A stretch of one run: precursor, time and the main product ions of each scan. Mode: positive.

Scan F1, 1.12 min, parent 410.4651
283.131 ... 1.00
190.046 ... 0.65
162.090 ... 0.34
289.075 ... 0.28
284.157 ... 0.23
191.057 ... 0.09
134.133 ... 0.08
392.180 ... 0.03
290.101 ... 0.03
391.098 ... 0.02
163.154 ... 0.02
288.306 ... 0.02
379.246 ... 0.02
373.224 ... 0.02
285.195 ... 0.02
302.075 ... 0.02
388.100 ... 0.01
374.172 ... 0.01
369.934 ... 0.01

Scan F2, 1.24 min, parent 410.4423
283.155 ... 1.00
190.031 ... 0.63
162.061 ... 0.29
284.165 ... 0.22
289.089 ... 0.20
134.122 ... 0.11
191.084 ... 0.07
163.072 ... 0.04
391.140 ... 0.03
393.158 ... 0.03
287.924 ... 0.02
289.764 ... 0.02
373.123 ... 0.02
336.125 ... 0.02
312.108 ... 0.01
285.112 ... 0.01
394.071 ... 0.01
290.113 ... 0.01
389.109 ... 0.01
388.843 ... 0.01
387.854 ... 0.01
379.231 ... 0.01

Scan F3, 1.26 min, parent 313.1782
293.142 ... 1.00
295.987 ... 0.99
253.019 ... 0.85
294.131 ... 0.81
257.278 ... 0.77
133.151 ... 0.69
219.081 ... 0.68
251.862 ... 0.60
151.089 ... 0.60
253.975 ... 0.60
295.134 ... 0.58
259.230 ... 0.56
109.028 ... 0.50
223.970 ... 0.45
261.116 ... 0.44
292.761 ... 0.44
277.135 ... 0.44
276.918 ... 0.39
275.044 ... 0.38
255.086 ... 0.38
270.319 ... 0.36
269.056 ... 0.35

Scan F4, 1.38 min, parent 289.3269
261.136 ... 1.00
134.109 ... 0.41
271.133 ... 0.31
230.115 ... 0.25
100.105 ... 0.11
198.113 ... 0.08
243.076 ... 0.08
270.889 ... 0.07
177.034 ... 0.06
258.068 ... 0.06
269.999 ... 0.06
231.142 ... 0.05
262.157 ... 0.05
203.051 ... 0.05
219.101 ... 0.05
157.022 ... 0.05
191.114 ... 0.05
201.088 ... 0.04
159.125 ... 0.04
285.961 ... 0.04
135.028 ... 0.04
215.178 ... 0.04

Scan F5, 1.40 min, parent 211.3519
194.047 ... 1.00
183.061 ... 0.50
173.048 ... 0.46
151.058 ... 0.37
183.210 ... 0.34
163.827 ... 0.34
191.043 ... 0.33
166.106 ... 0.28
138.147 ... 0.26
127.084 ... 0.26
175.111 ... 0.24
145.022 ... 0.23
181.115 ... 0.22
191.242 ... 0.22
165.207 ... 0.18
147.176 ... 0.18
123.053 ... 0.15
130.990 ... 0.15
189.959 ... 0.14
172.022 ... 0.14
193.089 ... 0.12
162.895 ... 0.12

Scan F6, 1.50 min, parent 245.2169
217.159 ... 1.00
120.071 ... 0.88
144.024 ... 0.26
227.034 ... 0.25
159.110 ... 0.24
198.994 ... 0.24
130.980 ... 0.22
215.102 ... 0.21
226.182 ... 0.21
203.843 ... 0.20
172.014 ... 0.18
185.104 ... 0.18
151.906 ... 0.16
133.147 ... 0.15
214.897 ... 0.14
187.173 ... 0.12
228.101 ... 0.11
173.053 ... 0.10
224.958 ... 0.09
103.116 ... 0.09
233.988 ... 0.08
135.167 ... 0.08

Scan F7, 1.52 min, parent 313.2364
257.287 ... 1.00
109.077 ... 0.85
253.958 ... 0.55
238.967 ... 0.52
123.052 ... 0.52
172.185 ... 0.49
283.964 ... 0.43
294.976 ... 0.41
294.017 ... 0.35
253.033 ... 0.35
267.129 ... 0.33
246.959 ... 0.28
275.867 ... 0.27
169.869 ... 0.26
283.124 ... 0.26
250.881 ... 0.25
237.214 ... 0.25
297.061 ... 0.24
292.015 ... 0.24
111.106 ... 0.23
173.208 ... 0.23
159.153 ... 0.22

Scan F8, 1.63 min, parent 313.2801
293.990 ... 1.00
109.138 ... 0.95
137.064 ... 0.84
257.218 ... 0.72
255.866 ... 0.48
310.066 ... 0.48
293.210 ... 0.44
242.234 ... 0.44
239.938 ... 0.41
178.084 ... 0.41
275.269 ... 0.39
219.122 ... 0.33
151.125 ... 0.31
294.910 ... 0.30
258.219 ... 0.29
210.928 ... 0.28
212.084 ... 0.27
117.098 ... 0.27
239.173 ... 0.27
295.921 ... 0.27
285.688 ... 0.26
191.866 ... 0.25

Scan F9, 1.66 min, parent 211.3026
133.075 ... 1.00
181.889 ... 0.83
190.961 ... 0.67
183.163 ... 0.65
191.821 ... 0.64
147.178 ... 0.63
192.134 ... 0.61
127.115 ... 0.59
181.018 ... 0.49
193.025 ... 0.44
173.053 ... 0.29
151.119 ... 0.28
125.018 ... 0.28
195.146 ... 0.28
167.022 ... 0.25
141.084 ... 0.19
155.116 ... 0.18
134.959 ... 0.18
175.210 ... 0.14
176.991 ... 0.12
161.085 ... 0.12
159.145 ... 0.11

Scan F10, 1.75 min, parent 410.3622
283.154 ... 1.00
190.044 ... 0.76
162.061 ... 0.36
284.158 ... 0.17
289.099 ... 0.16
134.136 ... 0.12
163.053 ... 0.04
290.007 ... 0.04
191.031 ... 0.03
365.201 ... 0.02
392.019 ... 0.02
393.346 ... 0.02
369.432 ... 0.02
156.105 ... 0.02
285.197 ... 0.02
144.082 ... 0.02
288.122 ... 0.02
336.069 ... 0.01
401.913 ... 0.01
388.931 ... 0.01
391.110 ... 0.01
389.296 ... 0.01

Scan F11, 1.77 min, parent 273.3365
144.065 ... 1.00
256.104 ... 0.40
255.128 ... 0.30
202.981 ... 0.10
143.102 ... 0.08
254.078 ... 0.07
245.123 ... 0.06
145.128 ... 0.05
244.040 ... 0.05
227.886 ... 0.04
189.195 ... 0.03
227.052 ... 0.03
159.084 ... 0.03
128.028 ... 0.02
100.087 ... 0.02
231.030 ... 0.02
161.041 ... 0.02
185.101 ... 0.02
215.255 ... 0.02
257.092 ... 0.02
247.989 ... 0.02
159.990 ... 0.02

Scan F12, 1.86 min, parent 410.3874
283.132 ... 1.00
190.050 ... 0.64
162.101 ... 0.35
284.173 ... 0.19
288.999 ... 0.19
134.116 ... 0.09
191.061 ... 0.08
288.263 ... 0.04
289.919 ... 0.02
387.669 ... 0.02
365.822 ... 0.02
336.099 ... 0.02
289.207 ... 0.02
345.923 ... 0.02
163.045 ... 0.01
379.119 ... 0.01
290.185 ... 0.01
390.906 ... 0.01
322.148 ... 0.01
391.865 ... 0.01
287.141 ... 0.01

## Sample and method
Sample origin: Fungi
Instrument: amaZon X
Preparation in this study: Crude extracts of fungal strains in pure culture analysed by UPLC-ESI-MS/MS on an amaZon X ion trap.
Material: crude extract of pure fungal culture
Method: UPLC-ESI-MS/MS, amaZon X
Setting: root endosphere isolate
Title: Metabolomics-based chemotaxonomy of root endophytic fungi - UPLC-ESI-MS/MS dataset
